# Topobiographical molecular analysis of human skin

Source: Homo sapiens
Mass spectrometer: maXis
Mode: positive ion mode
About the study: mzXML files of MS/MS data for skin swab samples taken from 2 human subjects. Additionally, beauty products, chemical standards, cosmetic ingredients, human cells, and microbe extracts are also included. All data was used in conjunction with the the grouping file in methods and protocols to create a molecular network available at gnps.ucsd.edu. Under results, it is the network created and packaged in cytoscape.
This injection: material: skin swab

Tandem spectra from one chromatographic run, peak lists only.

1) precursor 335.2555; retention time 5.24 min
**Abundant** 105.068 147.113 149.057 150.065 179.109 233.183 259.056 272.064 281.090 293.215 301.209 318.228 329.185 333.199
**Less abundant** 105.034 163.108 197.989 235.002 235.136 235.167 264.079 308.896 317.216 333.298

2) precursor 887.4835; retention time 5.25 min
**Abundant** 113.061 126.052 135.122 155.070 165.967 173.026 217.100 231.111 233.204 247.173 250.180 286.166 305.171 385.154 433.250 455.185 470.131 473.253 496.569 508.334 549.301 554.991 558.726 560.537 646.332 671.284 867.429 883.431 884.373 884.446
**Less abundant** 105.036 131.092 173.096 237.085 248.137 264.147

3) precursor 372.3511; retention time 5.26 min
**Abundant** 268.261 313.238 370.296
**Less abundant** 95.087 129.079 183.216 185.165 192.188 213.114 221.114 227.065 227.136 298.261 302.887 304.741 356.217 357.228 370.129
**Low abundance** 147.118 149.027 194.111 195.182 211.205 213.152 225.132 240.135 245.068 247.223 269.272 273.183 277.207 282.174 288.258 333.048 357.178 357.295

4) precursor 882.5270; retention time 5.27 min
**Abundant** 111.043 155.070 156.074 865.408 866.405
**Less abundant** 127.079 173.082 217.108 452.680
**Low abundance** 120.088 123.080 146.075 181.048 195.110 221.080 247.101 261.132 291.123 311.113 316.326 336.216 345.152 365.143 435.218 493.777 523.257 561.229 582.346 613.215 644.297 671.284 689.274 713.276 719.625 859.213 867.417

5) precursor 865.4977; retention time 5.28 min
**Abundant** 111.045 155.070 217.108
**Less abundant** 121.064 127.074 131.094 135.081 137.059 158.095 168.103 173.078 217.074 286.122 316.322 357.242 365.200 409.110 410.241 421.120 427.192 433.209 455.359 457.275 465.744 475.964 512.201 524.691 567.340 579.538 585.728 599.683 621.614 633.427 705.418 835.382 862.451

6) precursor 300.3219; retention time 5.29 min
**Abundant** 282.279
**Less abundant** 252.269 283.280
**Low abundance** 85.944 95.084 101.058 135.079 155.109 160.194 206.108 208.085 211.204 214.123 233.156 241.216 247.175 247.244 253.271 258.062 259.044 259.966 264.265 265.252 275.244 281.901 284.283 289.154 298.327

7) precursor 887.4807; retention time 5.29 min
**Abundant** 116.083 145.097 178.059 185.008 193.099 196.080 205.156 217.103 221.955 239.055 239.126 251.172 280.201 287.075 297.236 309.140 333.234 365.135 389.230 430.235 475.304 535.209 562.304 564.337 606.205 616.238 633.678 645.423 671.296 687.313 700.690 750.402 775.232 784.821 866.407 885.438

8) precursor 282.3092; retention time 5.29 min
**Abundant** 121.068 139.108 149.131 153.068 153.132 155.020 165.085 170.157 193.132 195.174 197.034 201.129 211.200 221.144 236.067 238.987 240.228 244.148 249.046 252.268 253.145 253.273 264.270 265.153 265.269 266.187 280.198

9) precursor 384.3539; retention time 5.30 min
**Abundant** 111.080 119.014 121.101 125.103 125.132 138.913 145.109 153.132 159.116 209.059 222.118 223.207 224.108 235.170 242.148 249.074 252.153 259.111 260.168 266.190 283.181 293.210 317.162 318.062 325.238 326.244 328.248 337.238 349.268 352.008 365.289 367.242 367.342 375.708 382.132 382.296

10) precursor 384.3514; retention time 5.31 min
**Abundant** 106.086 111.082 125.116 139.077 144.097 149.028 151.077 159.076 165.098 181.983 183.090 193.105 199.065 205.193 227.070 235.167 239.073 243.127 246.103 269.169 279.154 289.245 293.211 317.899 323.224 325.232 326.241 330.727 339.172 346.202 365.196 366.230 367.769 369.277 375.072 382.296

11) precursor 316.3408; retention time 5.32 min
**Abundant** 149.060
**Less abundant** 105.032 150.063
**Low abundance** 95.085 106.086 107.089 123.081 151.063 152.071 159.008 161.000 165.123 195.116 203.137 209.116 209.957 219.094 245.171 245.199 251.068 255.123 263.193 263.232 265.133 272.107 280.227 286.129 288.093 296.082 296.297 297.147 298.180 299.196 299.256 300.284 301.233

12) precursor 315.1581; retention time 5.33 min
**Abundant** 149.059
**Less abundant** 105.033 150.061
**Low abundance** 106.039 127.074 151.059 152.051 177.094 263.214 278.218 282.244

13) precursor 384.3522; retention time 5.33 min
**Abundant** 323.224 324.223 325.238 382.296
**Less abundant** 104.928 123.010 128.111 133.062 153.097 155.099 157.047 159.081 184.154 194.120 199.141 207.137 209.064 209.113 215.022 219.114 223.177 225.055 227.130 262.195 271.126 282.288 285.114 308.693 326.240 333.201 339.011 344.653 363.245 365.226 375.703 382.129

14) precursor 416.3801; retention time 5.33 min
**Abundant** 105.034 111.872 137.131 143.142 160.993 179.000 193.196 195.027 204.109 235.206 238.146 253.129 258.081 259.143 267.986 284.131 285.205 288.140 289.001 315.662 319.197 329.271 339.250 341.240 358.016 360.017 373.193 374.079 381.262 399.079 399.277 413.307 414.278 414.315

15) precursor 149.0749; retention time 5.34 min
**Abundant** 105.033
**Low abundance** 106.037 107.043 119.089 130.009 133.969

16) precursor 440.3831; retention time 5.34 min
**Abundant** 438.319
**Less abundant** 105.033 105.070 117.068 120.084 137.138 145.063 149.056 167.130 249.181 253.104 262.144 263.097 272.224 279.183 285.154 291.131 291.240 305.672 307.130 308.103 309.210 323.199 331.132 334.102 335.105 337.106 341.229 349.234 369.204 372.094 379.261 399.077 409.182 417.079 421.283

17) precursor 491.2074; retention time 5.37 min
**Abundant** 334.097
**Less abundant** 105.033 149.060 475.107
**Low abundance** 160.992 267.054 335.099 336.093 371.080 389.091 476.109

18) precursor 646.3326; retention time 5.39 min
**Abundant** 149.060 337.104
**Less abundant** 105.032 315.120
**Low abundance** 106.040 150.062 316.122 332.148 333.206

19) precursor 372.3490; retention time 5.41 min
**Abundant** 105.033 149.059 313.238 314.244
**Less abundant** 107.083 128.116 239.132 268.260 297.222 309.105 370.292
**Low abundance** 91.053 95.085 96.086 127.110 128.064 175.108 210.187 212.215 215.016 247.233 254.142 256.168 257.086 259.082 261.047 263.065 263.904 274.101 284.078 296.146 316.256 348.117 354.223 355.215 356.277

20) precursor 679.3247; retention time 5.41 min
**Abundant** 337.103 365.136
**Less abundant** 338.107 366.139
**Low abundance** 121.099 158.976 163.073 199.082 239.144 239.919 243.105 266.086 279.110 310.221 313.240 326.729 339.108 366.278 367.052 367.139 391.241 401.190 430.082 451.017 495.528 521.230 526.221 551.722 553.330 565.220 632.367 647.475 659.464 662.393 664.354 675.421

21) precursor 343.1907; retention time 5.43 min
**Abundant** 105.033 163.074
**Less abundant** 164.076
**Low abundance** 93.070 99.045 99.079 106.037 109.101 130.049 135.081 149.059 153.093 163.042 165.075 176.154 201.028 227.052 231.214 237.223 240.235 265.188 267.118 304.037 309.210 329.257 341.257

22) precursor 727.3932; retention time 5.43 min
**Abundant** 117.069 145.102 225.164 337.103 367.183 411.231 725.446
**Less abundant** 91.052 93.072 115.053 129.073 131.087 165.126 177.031 211.094 266.966 286.188 302.297 326.230 334.218 335.135 336.231 348.121 374.148 385.236 408.286 410.684 416.186 417.078 471.266 547.527 554.312 566.829 667.296 693.404 725.330

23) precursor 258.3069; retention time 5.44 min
**Abundant** 95.085 107.083 109.100 119.086 121.103 125.095 135.116 147.117 149.132 161.132 163.074 163.146 164.078 171.102 175.147 177.153 189.111 189.164 201.165 225.187 240.269
**Less abundant** 91.055 93.070 96.090 99.081 105.034 108.094 124.124 148.118 176.154 179.929 197.183 202.163 203.180 215.180 223.147

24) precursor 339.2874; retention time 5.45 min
**Abundant** 337.104
**Low abundance** 105.034 163.032 237.183 324.240 337.206

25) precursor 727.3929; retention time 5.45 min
**Abundant** 93.068 123.114 127.114 141.096 143.080 150.101 154.078 155.084 163.147 169.102 171.119 175.032 175.148 182.080 183.117 191.041 199.147 205.088 226.175 235.133 251.175 252.892 259.165 277.210 285.187 337.104 372.140 387.232 411.234 441.199 469.312 489.223 506.252 521.735 643.379 673.822

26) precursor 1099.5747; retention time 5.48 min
**Abundant** 119.084 129.070 135.080 143.081 145.097 158.101 180.089 191.082 194.106 195.113 205.100 207.117 208.125 209.079 211.061 220.119 221.144 361.119 391.237 417.249 418.254 439.217 679.312 739.331 799.359 859.368 919.403 979.385 980.421 981.285 981.444 1016.536 1039.434 1095.496 1096.516 1097.451

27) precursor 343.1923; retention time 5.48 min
**Abundant** 105.034 163.076
**Less abundant** 164.076 307.260
**Low abundance** 101.058 106.030 106.069 135.113 139.110 155.102 157.099 163.030 165.021 173.112 174.102 187.150 192.111 197.006 213.149 217.194 221.185 225.040 230.100 240.223 246.168 253.214 254.136 271.166 271.226 282.283 299.144 307.196 316.143 327.236 337.041 341.222

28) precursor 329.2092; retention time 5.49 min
**Abundant** 149.058
**Less abundant** 105.034
**Low abundance** 97.059 105.070 108.085 109.101 111.112 139.115 148.929 149.162 150.066 151.070 153.085 163.078 167.076 175.145 179.147 181.121 181.161 223.064 227.037 264.208 270.953 273.186 277.227 286.277 293.252 296.198 297.191 313.033 315.111 327.164 327.252

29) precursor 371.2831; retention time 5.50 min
**Abundant** 125.093 127.112 149.058 171.102 189.110 227.125
**Less abundant** 97.104 109.099 115.076 129.068 141.092 142.095 143.104 145.097 189.048 193.965 197.117 208.981 215.107 216.023 222.094 231.220 235.170 239.153 261.112 268.260 274.914 280.164 291.208 302.185 305.178 332.679 338.232 348.729 358.205 369.166

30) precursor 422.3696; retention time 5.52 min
**Abundant** 167.078 177.989 184.991 187.142 195.079 195.129 205.105 209.050 209.149 242.030 243.208 252.194 253.132 257.213 261.121 261.176 266.099 279.157 285.121 293.167 294.210 312.150 313.209 317.176 333.103 338.188 364.249 365.147 375.696 383.178 403.240 420.287

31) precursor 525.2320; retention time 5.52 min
**Abundant** 97.067 99.075 111.080 121.101 125.096 145.100 153.093 161.099 186.132 193.129 216.152 239.165 245.133 263.159 295.189 306.221 328.222 330.152 331.081 337.274 365.071 380.885 388.223 419.685 462.664 475.349 480.172 482.218 491.374 500.823 505.321 507.369 522.369 523.194 523.239 523.283

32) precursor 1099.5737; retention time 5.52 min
**Abundant** 121.066 129.070 143.088 155.086 157.104 175.108 197.092 197.131 199.113 206.115 217.141 244.157 247.142 267.115 272.146 297.071 357.218 464.338 477.255 619.289 679.309 695.358 739.339 745.860 755.322 799.349 859.370 919.390 920.384 979.432 1018.442 1039.433 1095.508 1096.599 1097.419 1097.561

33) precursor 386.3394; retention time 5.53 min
**Abundant** 159.077 327.251 366.307 371.247 384.309
**Less abundant** 93.072 105.030 105.066 106.073 109.061 121.097 129.020 135.047 181.129 197.081 211.197 221.191 239.092 259.002 276.704 281.147 289.127 301.163 305.759 318.136 323.263 335.007 346.183 353.244 356.161 358.190 359.233 369.276 370.281 370.324 377.985

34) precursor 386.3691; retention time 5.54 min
**Abundant** 105.036 109.059 109.105 124.000 133.064 139.077 149.053 159.076 167.099 172.033 183.133 207.097 223.141 232.113 235.203 241.208 269.111 287.196 305.161 325.231 327.251 328.752 332.265 357.199 370.282 384.310
**Less abundant** 165.039 170.016 251.014 328.255 366.308

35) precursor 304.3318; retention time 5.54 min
**Abundant** 91.053 142.081 159.099 180.111 182.048 190.983 191.104 197.011 212.235 213.249 241.076 249.081 252.121 258.097 261.080 263.091 263.165 269.212 272.120 279.143 281.163 283.281 284.189 287.200 292.103

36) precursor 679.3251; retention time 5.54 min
**Abundant** 337.104 365.136
**Less abundant** 338.108 366.140
**Low abundance** 143.085 149.061 151.075 160.989 161.139 181.091 192.037 193.118 215.099 237.186 245.068 259.085 263.232 265.088 285.101 292.198 302.220 306.242 315.161 337.209 339.113 339.220 367.143 396.248 442.143 446.271 494.250 523.371 561.295 563.336 640.261 677.417

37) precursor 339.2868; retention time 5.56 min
**Abundant** 337.104
**Low abundance** 105.030 125.049 140.104 151.113 151.148 163.072 165.164 169.125 189.138 210.049 235.005 249.219 277.220 282.091 282.712 303.188 307.158 314.043 320.232 337.237 337.369

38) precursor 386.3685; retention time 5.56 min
**Abundant** 105.036 109.099 115.112 119.021 146.071 159.074 181.193 192.874 194.042 209.148 225.088 227.202 232.107 243.241 247.133 250.139 255.142 277.224 295.155 299.151 305.116 307.137 309.168 313.198 323.128 324.233 326.230 327.248 329.270 331.233 341.138 342.132 343.208 349.238 359.139 384.302

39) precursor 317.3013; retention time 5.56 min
**Abundant** 149.059
**Less abundant** 105.033 150.062 169.125 246.230
**Low abundance** 95.085 106.037 107.084 111.087 111.118 124.124 127.116 134.848 137.138 139.145 141.130 151.146 155.107 159.965 161.131 164.044 172.955 173.122 193.160 197.151 207.163 221.188 239.192 245.225 248.071 253.250 267.291 270.142 273.963 299.048 300.170

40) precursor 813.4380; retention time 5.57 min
**Abundant** 95.048 114.097 117.073 125.107 127.121 133.101 141.068 143.084 145.099 157.101 159.114 166.072 169.104 183.116 195.116 220.137 231.135 251.182 261.057 283.020 337.094 399.342 401.230 453.223 456.200 472.207 487.256 488.400 515.234 558.228 590.806 613.353 619.220 710.316 732.364 734.108
